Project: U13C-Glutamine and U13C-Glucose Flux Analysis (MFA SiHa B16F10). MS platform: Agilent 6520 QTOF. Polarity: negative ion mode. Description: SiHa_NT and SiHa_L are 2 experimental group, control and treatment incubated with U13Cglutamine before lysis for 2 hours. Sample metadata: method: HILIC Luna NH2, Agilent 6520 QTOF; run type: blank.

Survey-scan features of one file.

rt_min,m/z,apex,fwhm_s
24.28,350.918,1.4e3,20
24.28,630.797,1.2e3,53
24.28,330.906,9.3e2,8
24.30,264.010,1.9e3,20
24.30,496.826,1.1e3,10
24.30,157.948,1.1e3,13
24.32,355.858,1.4e3,70
24.32,496.832,9.4e2,16
24.35,516.828,1.7e3,6
24.37,272.885,1.6e3,70
24.37,504.837,1.2e3,15
24.37,625.812,1.2e3,9
24.37,908.746,1.1e3,113
24.37,270.939,1.1e3,18
24.37,941.722,1.1e3,176
24.37,735.770,1.0e3,74
24.38,498.847,1.2e3,17
24.38,709.781,9.8e2,26
24.38,556.813,9.6e2,12
24.40,733.775,9.6e2,23
24.40,358.001,9.3e2,15
24.40,236.921,9.1e2,9
24.42,330.997,2.0e3,10
24.42,265.008,1.5e3,14
24.43,785.762,1.2e3,14
24.43,999.921,1.2e3,101
24.43,235.921,1.2e3,10
24.43,256.875,1.1e3,14
24.47,374.860,1.8e3,28
24.47,741.763,1.1e3,107
24.47,744.770,1.1e3,22
24.47,983.005,1.0e3,34
24.47,758.772,9.3e2,71
24.47,314.977,9.2e2,7
24.48,276.932,2.1e3,23
24.48,865.740,1.5e3,155
24.52,522.841,1.4e3,7
24.52,537.949,1.1e3,44
24.52,666.822,9.5e2,9
24.53,196.996,1.6e3,40
24.53,116.963,1.3e3,52
24.53,236.917,1.1e3,29
24.53,812.751,9.9e2,67
24.53,418.869,9.3e2,39
24.55,254.909,2.1e3,76
24.55,484.884,1.9e3,19
24.55,516.836,1.6e3,27
24.55,324.947,1.1e3,124
24.55,210.918,9.7e2,15
24.55,999.912,9.4e2,4
24.57,138.983,1.7e3,24
24.57,361.905,1.4e3,23
24.57,659.791,1.2e3,80
24.57,272.938,1.0e3,7
24.57,271.090,1.0e3,32
24.57,432.928,1.0e3,9
24.57,736.769,9.6e2,91
24.57,883.749,9.3e2,92
24.57,311.059,9.2e2,16
24.58,208.072,2.0e3,61
24.58,438.880,1.9e3,20
24.58,551.801,1.6e3,11
24.58,785.767,1.3e3,138
24.58,576.822,1.3e3,150
24.58,355.999,1.3e3,31
24.58,496.826,1.1e3,6
24.58,460.828,9.5e2,22
24.60,340.897,2.1e3,99
24.62,373.868,1.8e3,80
24.62,561.839,1.8e3,23
24.62,563.851,1.2e3,81
24.62,735.774,1.0e3,15
24.63,356.857,1.0e3,51
24.65,168.969,1.6e3,9
24.65,235.924,1.4e3,50
24.65,777.773,1.1e3,27
24.67,276.975,1.2e3,4
24.67,434.844,1.0e3,18
24.68,556.810,9.1e2,8
24.70,452.822,2.0e3,76
24.70,516.827,1.7e3,21
24.70,866.740,1.2e3,148
24.70,665.795,1.1e3,20
24.70,625.819,1.0e3,49
24.70,138.986,9.2e2,5
24.72,708.782,1.2e3,40
24.72,438.961,1.1e3,23
24.72,744.774,9.6e2,25
24.73,296.887,1.8e3,86
24.73,957.970,1.4e3,252
24.73,357.999,1.1e3,28
24.75,256.960,1.4e3,7
24.75,672.753,9.2e2,29
24.77,448.991,1.0e3,9
24.78,265.006,1.2e3,13
24.78,459.836,1.1e3,9
24.78,272.889,1.0e3,7
24.80,762.768,1.9e3,194
24.80,522.845,1.1e3,28
24.80,263.097,9.3e2,10
24.82,516.838,1.9e3,9
24.82,484.882,1.8e3,106
24.82,355.855,1.2e3,10
24.83,561.839,1.7e3,6
24.83,448.988,1.2e3,125
24.85,168.967,2.0e3,14
24.85,664.779,1.3e3,12
24.85,276.974,1.1e3,10
24.85,334.143,9.5e2,18
24.85,332.002,9.4e2,50
24.88,702.801,1.8e3,129
24.88,355.859,1.5e3,24
24.88,685.788,1.1e3,57
24.90,561.825,1.8e3,41
24.92,943.721,9.8e2,42
24.93,494.938,9.8e2,68
24.95,562.841,1.8e3,7
24.95,665.793,1.2e3,12
24.95,195.037,1.1e3,12
24.95,340.977,9.3e2,29
24.98,659.797,1.4e3,6
24.98,270.941,1.1e3,54
24.98,157.948,9.7e2,30
25.00,498.847,1.0e3,30
25.02,330.904,9.6e2,58
25.03,598.825,1.5e3,95
25.03,698.776,1.4e3,44
25.03,450.938,1.3e3,18
25.03,422.993,1.1e3,20
25.03,291.104,9.3e2,22
25.05,332.890,1.3e3,10
25.05,361.905,9.4e2,14
25.07,438.884,1.8e3,24
25.07,942.719,1.3e3,242
25.07,582.812,1.3e3,92
25.07,391.967,1.1e3,69
25.07,138.983,9.6e2,29
25.08,355.995,9.9e2,21
25.08,434.840,9.4e2,28
25.10,168.967,2.0e3,26
25.10,452.823,1.6e3,47
25.10,630.790,1.5e3,64
25.10,590.764,9.3e2,35
25.12,716.764,1.4e3,100
25.12,265.005,1.4e3,14
25.12,538.806,1.0e3,93
25.12,432.933,9.1e2,13
25.13,196.997,1.5e3,19
25.13,450.942,1.3e3,13
25.13,806.987,1.1e3,39
25.13,236.917,1.0e3,14
25.13,437.969,9.2e2,8
25.15,374.856,1.9e3,36
25.15,741.761,1.1e3,129
25.15,728.789,9.6e2,21
25.15,340.982,9.4e2,20
25.17,433.835,1.1e3,54
25.17,334.856,9.9e2,27
25.18,311.060,9.8e2,19
25.18,176.947,9.6e2,15
25.18,297.033,9.2e2,24
25.18,356.856,9.2e2,11
25.22,551.807,1.6e3,45
25.22,735.772,1.1e3,45
25.22,252.925,1.1e3,71
25.22,270.882,9.5e2,20
25.22,812.743,9.2e2,17
25.23,362.902,2.0e3,7
25.23,285.100,1.8e3,6
25.23,175.960,1.3e3,6
25.25,177.042,1.9e3,83
25.25,983.004,9.5e2,24
25.28,666.805,9.5e2,29
25.30,285.097,1.9e3,30
25.32,516.833,1.9e3,26
25.32,208.073,1.9e3,79
25.32,265.002,1.3e3,10
25.32,522.848,9.9e2,9
25.32,665.793,9.3e2,26
25.35,708.785,1.3e3,36
25.37,400.861,1.6e3,18
25.37,620.819,1.2e3,11
25.37,498.844,1.0e3,11
25.38,361.901,1.2e3,16
25.38,806.770,9.4e2,131
25.40,175.958,1.7e3,59
25.42,195.035,1.2e3,35
25.43,334.144,1.1e3,33
25.43,1046.692,9.5e2,304
25.45,443.876,1.4e3,7
25.45,256.962,1.2e3,51
25.45,866.734,9.4e2,16
25.47,340.983,9.3e2,18
25.48,372.959,2.1e3,18
25.50,157.947,9.6e2,7
25.52,437.972,1.0e3,76
25.52,277.125,9.8e2,10
25.52,291.102,9.6e2,35
25.53,276.977,1.0e3,8
25.55,597.825,2.1e3,238
